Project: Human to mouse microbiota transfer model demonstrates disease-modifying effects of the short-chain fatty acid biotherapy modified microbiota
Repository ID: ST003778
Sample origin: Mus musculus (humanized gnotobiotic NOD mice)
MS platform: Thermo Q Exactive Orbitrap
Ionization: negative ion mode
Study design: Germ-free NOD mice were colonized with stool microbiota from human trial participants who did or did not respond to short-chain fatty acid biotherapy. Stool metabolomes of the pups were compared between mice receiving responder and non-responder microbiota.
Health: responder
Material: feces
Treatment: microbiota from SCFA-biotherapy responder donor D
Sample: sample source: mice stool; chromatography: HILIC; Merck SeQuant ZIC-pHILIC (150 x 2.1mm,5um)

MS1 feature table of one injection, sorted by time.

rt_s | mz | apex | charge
733 | 244.0938 | 7.1e5 | -
733 | 198.0771 | 4.7e5 | -
733 | 353.1466 | 3.4e5 | -
734 | 395.1204 | 7.3e5 | 1
734 | 385.0240 | 6.6e5 | -
734 | 240.0875 | 6.6e5 | -
734 | 413.0800 | 6.5e5 | -
734 | 302.1363 | 5.9e5 | -
734 | 218.9943 | 5.6e5 | -
734 | 344.1462 | 4.9e5 | -
734 | 269.1256 | 3.6e5 | -
734 | 226.0385 | 3.3e5 | -
734 | 403.0095 | 3.1e5 | -
735 | 128.0717 | 7.7e5 | -
735 | 210.0694 | 4.2e5 | -
735 | 268.0132 | 3.8e5 | -
735 | 211.0196 | 3.5e5 | -
735 | 338.0486 | 3.3e5 | -
735 | 315.0842 | 3.2e5 | -
736 | 205.0350 | 1.6e6 | -
736 | 385.0925 | 1.5e6 | -
736 | 203.0925 | 1.1e6 | -
736 | 383.0248 | 1.0e6 | -
736 | 215.0925 | 9.8e5 | -
736 | 333.1458 | 9.2e5 | -
736 | 192.0426 | 8.3e5 | -
736 | 179.0352 | 6.9e5 | -
736 | 171.0411 | 5.3e5 | -
736 | 248.0593 | 3.9e5 | -
736 | 149.0289 | 3.9e5 | -
736 | 293.0454 | 3.4e5 | -
736 | 153.5408 | 2.8e5 | -
737 | 316.0662 | 1.5e6 | 1
737 | 302.0454 | 5.0e5 | -
737 | 234.0616 | 3.3e5 | -
737 | 207.0080 | 2.9e5 | -
737 | 382.0308 | 2.7e5 | -
738 | 204.0512 | 1.1e6 | -
738 | 176.0564 | 6.8e5 | -
738 | 287.1373 | 4.2e5 | -
738 | 334.8961 | 2.8e5 | -
738 | 180.0667 | 2.8e5 | -
739 | 259.0711 | 7.5e5 | -
739 | 387.1399 | 5.2e5 | -
739 | 389.1673 | 3.3e5 | -
739 | 255.5409 | 2.9e5 | -
739 | 244.1271 | 2.9e5 | -
739 | 239.1149 | 1.2e6 | -
739 | 159.0299 | 4.0e5 | -
739 | 344.0981 | 3.1e5 | -
740 | 117.0750 | 4.7e5 | -
740 | 369.1776 | 3.7e5 | -
740 | 276.0809 | 3.5e5 | -
741 | 533.0674 | 7.8e5 | -
742 | 215.0561 | 2.2e6 | 1
742 | 272.1249 | 1.5e6 | -
742 | 228.0877 | 9.6e5 | -
742 | 289.1051 | 5.8e5 | -
743 | 122.0855 | 1.6e6 | -
743 | 181.0175 | 1.2e6 | -
743 | 320.0987 | 8.6e5 | -
744 | 255.0395 | 1.3e6 | -
744 | 230.1146 | 5.0e5 | -
744 | 166.0438 | 4.7e5 | -
744 | 188.0928 | 4.0e5 | -
744 | 458.1532 | 3.2e5 | -
744 | 355.1623 | 3.1e5 | -
744 | 273.1456 | 2.9e5 | -
745 | 228.9317 | 2.2e6 | -
745 | 206.9498 | 1.6e6 | -
745 | 140.9781 | 1.4e6 | -
745 | 180.0596 | 9.6e5 | -
745 | 132.0666 | 4.4e5 | -
745 | 209.0125 | 3.3e5 | -
745 | 135.5351 | 3.0e5 | -
746 | 160.0615 | 6.0e5 | -
746 | 294.9035 | 5.7e5 | -
746 | 114.0195 | 5.6e5 | -
746 | 309.0612 | 3.2e5 | -
746 | 196.0363 | 3.2e5 | -
747 | 233.1030 | 1.9e6 | -
747 | 187.1087 | 1.9e6 | 1
747 | 200.0564 | 1.8e6 | -
747 | 173.0818 | 1.4e6 | -
747 | 216.0988 | 1.2e6 | -
747 | 150.0421 | 1.1e6 | -
747 | 208.0475 | 5.4e5 | -
747 | 291.0726 | 3.5e5 | -
747 | 408.1508 | 3.5e5 | -
747 | 385.1607 | 3.3e5 | -
748 | 210.0777 | 9.1e5 | -
748 | 237.0615 | 6.4e5 | -
748 | 96.9696 | 6.4e5 | -
748 | 240.0509 | 5.3e5 | -
748 | 306.1198 | 7.0e5 | -
748 | 209.0909 | 3.4e5 | -
750 | 87.0087 | 3.8e5 | -
750 | 250.0816 | 2.8e5 | -
751 | 200.0677 | 2.9e6 | -
751 | 180.0777 | 2.8e6 | 1
